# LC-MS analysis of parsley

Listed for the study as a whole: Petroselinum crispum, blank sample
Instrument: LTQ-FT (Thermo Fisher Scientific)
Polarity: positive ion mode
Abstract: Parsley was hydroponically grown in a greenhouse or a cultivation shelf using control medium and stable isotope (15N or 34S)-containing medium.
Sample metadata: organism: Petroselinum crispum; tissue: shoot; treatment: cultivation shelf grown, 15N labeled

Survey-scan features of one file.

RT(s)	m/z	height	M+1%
2867	187.1432	1.1e5	-
2867	108.5014	1.1e5	-
2867	108.5009	1.0e5	-
2867	216.5017	9.6e4	39
2867	650.9618	9.6e4	-
2867	296.7964	9.4e4	-
2867	360.5551	9.3e4	-
2867	118.9713	9.2e4	-
2867	118.9378	9.1e4	-
2867	651.3475	9.0e4	-
2867	187.2260	8.9e4	-
2867	130.1940	8.4e4	-
2867	216.9433	7.7e4	-
2867	119.0383	7.0e4	-
2867	216.9476	6.0e4	-
2867	145.3165	5.9e4	-
2867	145.3175	5.2e4	-
2867	100.4968	4.9e4	-
2867	360.4345	4.9e4	-
2867	657.2194	4.7e4	-
2867	162.6069	4.2e4	-
2867	118.8716	3.8e4	-
2867	144.2962	3.7e4	-
2867	441.0276	3.6e4	-
2867	130.4756	3.4e4	-
2867	145.2159	3.4e4	-
2867	216.6140	3.3e4	-
2867	439.2084	2.7e4	-
2867	145.4666	2.7e4	-
2867	145.3673	2.6e4	-
2867	145.2656	2.6e4	-
2867	259.3040	2.5e4	-
2867	429.1279	2.3e4	-
2867	100.6164	2.3e4	-
2867	325.8449	2.1e4	-
2867	258.0393	2.1e4	-
2867	651.3836	2.0e4	-
2867	1232.8472	2.0e4	-
2867	145.5152	2.0e4	-
2869	260.5914	1.0e5	-
2869	434.6582	1.0e5	-
2869	260.4705	1.0e5	-
2869	1297.3402	1.0e5	-
2869	434.1017	1.0e5	47
2869	1305.3511	9.8e4	67
2869	1298.3243	6.4e4	-
2869	260.6311	6.3e4	-
2869	162.9803	5.5e4	-
2869	217.6161	5.5e4	-
2869	132.6150	5.0e4	-
2869	326.3321	4.8e4	-
2869	710.5355	4.7e4	-
2869	210.7531	4.7e4	-
2869	118.8383	4.0e4	-
2869	324.8390	3.5e4	-
2869	433.3217	2.9e4	-
2869	130.2768	2.7e4	-
2871	223.5134	1.2e5	-
2871	128.0163	1.2e5	-
2871	162.7307	9.9e4	-
2871	162.8573	8.9e4	-
2871	211.0878	7.5e4	-
2871	711.5159	7.3e4	-
2871	712.7157	6.7e4	-
2871	433.7663	6.0e4	-
2871	655.1736	6.0e4	-
2871	186.1502	5.9e4	-
2871	260.2704	5.9e4	-
2871	144.7435	5.9e4	-
2871	144.6939	5.5e4	-
2871	186.0683	5.3e4	-
2871	433.6563	4.1e4	-
2871	260.3101	3.8e4	-
2871	186.1300	3.6e4	-
2871	1293.3666	3.6e4	-
2871	653.2078	3.6e4	-
2871	144.7557	3.6e4	-
2871	653.1858	3.5e4	-
2871	186.0480	3.4e4	-
2871	144.7062	3.3e4	-
2871	185.9865	2.5e4	-
2871	661.3555	2.4e4	-
2871	649.1963	2.4e4	-
2871	144.6444	2.3e4	-
2873	711.7321	1.3e5	-
2873	210.8582	1.3e5	51
2873	217.5039	1.1e5	-
2873	715.3464	1.0e5	-
2873	128.0939	8.5e4	-
2873	223.7501	8.3e4	-
2873	600.9332	8.2e4	-
2873	597.5347	8.1e4	-
2873	132.5735	6.0e4	-
2873	127.9775	5.6e4	-
2873	223.3953	5.5e4	-
2873	1309.3927	3.6e4	-
2873	186.2323	3.6e4	-
2873	144.7930	3.5e4	-
2873	100.1992	2.7e4	-
2873	118.4364	2.6e4	-
2873	312.0626	2.6e4	-
2873	312.0578	2.4e4	-
2873	159.3401	2.1e4	-
2873	649.9729	2.1e4	-
2873	434.0050	1.5e4	-
2874	641.2786	4.1e4	-
2874	463.1276	2.3e4	-
2874	652.3516	2.0e4	-
2874	441.9700	1.4e4	-
2876	646.2003	1.2e5	11
2876	656.1839	1.1e5	-
2876	552.4603	2.7e4	-
2876	526.1534	2.7e4	-
2876	687.2140	1.7e4	-
2878	641.2962	4.0e4	-
2878	652.2040	2.4e4	-
2880	1301.2121	3.8e4	44
2880	1301.2516	3.1e4	-
2880	462.2376	2.8e4	-
2880	434.2053	2.7e4	-
2880	647.1915	2.3e4	-
2880	523.3528	1.5e4	-
2880	1301.4033	1.4e4	-
2883	641.3563	2.5e4	-
2883	661.2568	2.4e4	-
2883	746.1128	2.0e4	-
2884	599.2055	1.1e5	20
2886	535.1137	3.8e4	29
2888	643.2230	1.1e5	27
2888	581.5515	2.1e4	-
2888	526.1651	1.8e4	-
2888	119.8489	1.6e4	-
2888	557.1559	1.5e4	-
2890	652.1447	8.1e4	-
2890	682.1437	3.6e4	35
2890	332.9183	1.9e4	-
2890	1331.2217	1.8e4	53
2892	301.0725	2.6e4	-
2892	399.1683	2.3e4	-
2892	417.1793	1.8e4	-
2892	599.2579	1.8e4	29
2892	435.1818	1.7e4	-
2894	318.7937	2.0e4	-
2896	683.1633	2.4e4	-
2900	463.1280	3.6e4	21
2900	293.1299	2.1e4	-
2900	1362.2251	1.6e4	-
2901	811.2420	1.5e4	-
2903	736.5962	1.6e4	-
2905	502.2694	8.3e4	16
2905	613.8305	2.3e4	-
2905	552.4497	1.9e4	-
2907	613.2476	1.2e5	25
2909	518.2282	2.1e4	-
2911	681.1055	3.8e4	32
2911	681.0938	3.4e4	29
2911	1361.2236	3.3e4	-
2911	675.8515	3.2e4	-
2911	681.0769	2.5e4	33
2911	681.0537	1.8e4	47
2911	736.6130	1.5e4	-
2911	1104.8938	1.4e4	-
2912	136.2374	7.2e4	-
2912	340.8410	5.1e4	-
2912	681.0879	3.1e4	32
2912	681.0821	2.3e4	42
2912	682.2169	2.0e4	-
2912	681.0482	1.9e4	45
2912	136.4386	1.6e4	-
2912	681.0374	1.6e4	87
2912	670.6238	1.5e4	-
2914	301.0725	8.0e4	13
2914	691.9846	4.5e4	-
2914	692.0054	4.2e4	-
2914	691.9608	4.0e4	-
2914	686.5137	3.8e4	-
2914	686.5606	3.3e4	-
2914	681.2477	3.0e4	37
2914	1361.2703	2.5e4	-
2914	676.8685	2.5e4	-
2916	686.5365	9.2e4	9
2916	680.1638	8.9e4	-
2916	679.1648	4.8e4	-
2916	670.6795	4.6e4	-
2916	670.6573	4.3e4	-
2916	670.7016	4.2e4	-
2916	691.9699	3.6e4	-
2916	446.1593	2.9e4	40
2916	678.1680	2.8e4	-
2916	678.0675	2.2e4	-
2916	682.0615	2.0e4	-
2916	227.5082	1.9e4	-
2916	670.6366	1.7e4	-
2916	581.5143	1.5e4	-
2917	680.9538	6.4e4	28
2917	681.3770	6.3e4	-
2917	679.0596	3.7e4	-
2917	681.0635	3.5e4	35
2917	681.0980	3.4e4	35
2917	684.6228	2.6e4	-
2917	677.7438	2.3e4	31
2917	682.2214	2.2e4	-
2917	682.2085	1.9e4	-
2917	375.1102	1.6e4	-
2917	681.0202	1.6e4	88
2917	681.0258	1.5e4	93
2919	451.1251	6.0e4	19
2919	1364.3708	4.4e4	30
2919	681.2533	2.5e4	44
2919	552.4635	2.5e4	-
2919	429.1339	2.4e4	-
2919	683.3939	2.2e4	39
2919	446.1783	1.5e4	-
2921	523.3530	7.1e4	19
2921	549.1294	5.9e4	24
2921	490.1968	4.7e4	18
2921	460.1857	4.1e4	29
2921	857.2854	4.1e4	40
2921	613.8363	2.9e4	-
2921	879.2685	2.9e4	37
2921	538.1458	2.4e4	-
2921	249.0618	2.0e4	-
2921	681.2982	2.0e4	-
2921	502.2350	1.9e4	-
2921	641.1784	1.9e4	-
2921	563.8317	1.6e4	-
2921	518.4619	1.6e4	-
2921	680.9421	1.5e4	160
2923	479.1078	8.0e4	20
2923	659.1906	6.8e4	26
2923	341.1193	4.1e4	-
2923	691.8991	3.5e4	-
2923	895.2429	3.2e4	36
2923	924.3298	3.1e4	100
2923	681.2874	3.1e4	-
2923	247.0978	3.1e4	-
2923	745.1785	2.9e4	-
2923	468.1028	2.8e4	-
2923	461.0966	1.8e4	-
2923	231.0511	1.8e4	-
2923	677.1872	1.6e4	-
2925	670.7614	3.7e4	-
2925	651.2666	3.1e4	50
2925	688.6878	3.1e4	-
2925	710.2556	3.1e4	80
2925	375.1103	2.6e4	-
2925	683.0721	2.5e4	40
2925	581.5558	2.4e4	-
2925	581.5445	2.4e4	-
2925	613.8604	2.3e4	-
2925	683.4984	2.2e4	41
2925	524.0905	2.0e4	-
2925	526.1608	2.0e4	-
2925	649.9592	2.0e4	-
2925	289.1088	1.9e4	-
2925	552.4817	1.9e4	-
2925	526.1729	1.8e4	-
2925	480.4203	1.7e4	-
2925	683.1421	1.6e4	-
2925	682.2480	1.5e4	-
2925	480.4090	1.5e4	-
2927	525.2199	6.9e4	25
2927	699.2899	3.5e4	36
2927	677.9719	3.3e4	-
2927	694.0858	3.1e4	-
2927	714.3376	2.9e4	35
2927	672.8175	2.8e4	-
2927	136.6616	2.7e4	-
2927	686.2911	2.1e4	-
2927	727.3562	2.1e4	-
2929	705.2772	8.3e4	31
2929	643.1924	2.3e4	-
2929	702.2688	2.2e4	50
2929	683.3279	2.1e4	69
2929	1365.6013	1.9e4	57
2929	683.3411	1.9e4	30
2929	720.2547	1.7e4	-
2933	1331.3402	3.1e4	64
2933	652.1427	1.8e4	-
2934	643.1997	4.0e4	35
2934	643.1766	1.8e4	29
2934	613.8247	1.8e4	-
2934	581.5189	1.7e4	-
2934	552.4439	1.5e4	-
2934	526.1373	1.4e4	-
2936	642.2251	3.8e4	-
2936	521.3366	2.0e4	24
2937	651.1423	4.0e4	-
2939	823.2394	7.6e4	-
2941	933.2745	1.9e4	35
2943	464.2520	3.7e4	17
2945	1165.3059	1.8e4	57
2947	651.1362	5.1e4	-
2947	1417.3315	2.8e4	66
2947	791.0804	1.7e4	36
2947	680.2811	1.6e4	-
2947	558.2225	1.4e4	31
2949	697.2706	5.7e4	29
2951	530.1906	4.7e4	13
2951	349.1147	2.4e4	-
2951	147.4365	1.4e4	-
2953	440.2517	2.1e4	-
2953	513.1638	1.9e4	24
2957	497.1814	3.1e4	17
2959	995.3135	2.5e4	35
2961	545.2055	5.9e4	17
2961	935.2914	1.4e4	50
2963	317.1973	5.4e4	-
2967	609.3524	6.1e4	19
2967	565.1591	5.8e4	-
2969	449.2406	1.1e5	11
2969	317.1971	8.6e4	9
2969	486.2577	5.0e4	10
2971	737.1408	3.6e4	-
2974	737.1334	4.6e4	-
2974	462.2360	1.9e4	15
2976	713.3284	4.3e4	21
2976	538.3617	1.8e4	20
2978	521.3347	7.2e4	16
2980	609.1851	1.2e5	13
2980	553.1589	2.8e4	20
2980	607.1699	2.1e4	23
2982	683.3899	3.7e4	22
2985	436.2204	2.2e4	15
2987	755.4130	4.2e4	31
2987	483.1891	3.4e4	21
2991	515.6182	4.6e4	9
2991	522.6536	4.1e4	-
2991	512.1825	2.1e4	-
2991	512.1567	2.1e4	33
2991	512.1694	2.0e4	-
2991	526.2590	2.0e4	44
2991	526.2319	2.0e4	-
2991	526.2455	2.0e4	-
2991	519.2137	1.5e4	-
2993	271.0612	1.3e5	12
2993	515.6061	3.2e4	-
2993	522.6658	2.9e4	25
2993	589.2642	2.9e4	30
2993	103.8250	2.4e4	-
2993	559.1494	1.7e4	-
2995	741.2100	7.5e4	31
2995	459.2254	5.3e4	17
2995	1169.2793	4.1e4	60
2995	614.0646	3.4e4	18
2995	1255.2832	3.2e4	59
2995	1285.2946	2.5e4	54
2995	613.0571	1.9e4	-
2999	519.2366	1.7e4	-
3001	651.2314	1.5e4	24
3003	595.2641	6.6e4	19
3003	419.2299	4.0e4	16
3003	395.0995	1.5e4	25
3003	665.3804	1.5e4	43
3005	555.2319	1.7e4	24
3007	407.0838	5.4e4	9
3007	466.2670	3.5e4	-
3007	537.2212	2.9e4	19
3009	707.2230	5.4e4	24
3009	476.1787	2.2e4	12
3012	653.1651	1.1e5	-
3012	763.2494	2.6e4	25
3012	651.1419	2.2e4	-
3014	651.1365	3.1e4	-
3016	695.2229	4.9e4	23
3016	587.2584	2.1e4	23
3018	609.3514	7.2e4	17
3021	442.2667	6.9e4	11
3021	823.2351	2.1e4	-
3023	339.0935	7.3e4	-
3023	1037.2294	2.9e4	45
3025	525.1995	8.2e4	12
3027	1067.2409	1.9e4	50
3027	423.1671	1.7e4	-
3029	501.1478	4.2e4	14
3029	637.2749	1.7e4	23
3029	837.2526	1.5e4	37
3031	423.1672	3.4e4	13
3035	763.2497	2.8e4	27
3038	681.7755	5.4e4	7
3038	769.2914	2.0e4	35
3038	682.2511	1.8e4	-
3040	403.1981	4.4e4	13
3040	681.2564	3.5e4	43
3040	385.1874	3.2e4	-
3040	713.2650	2.9e4	29
3040	679.2591	2.3e4	22
3040	565.1227	1.9e4	23
3040	682.2546	1.5e4	-
3042	819.2169	4.7e4	26
3042	693.1706	2.4e4	22
3044	421.2087	9.1e4	11
3044	385.1876	5.0e4	11
3046	1199.2896	1.5e4	51
3048	1097.2515	1.3e5	34
3048	301.0718	3.3e4	14
3050	593.2112	1.2e5	15
3050	575.2005	4.1e4	18
3050	557.1898	3.7e4	16
3050	309.1345	2.3e4	13
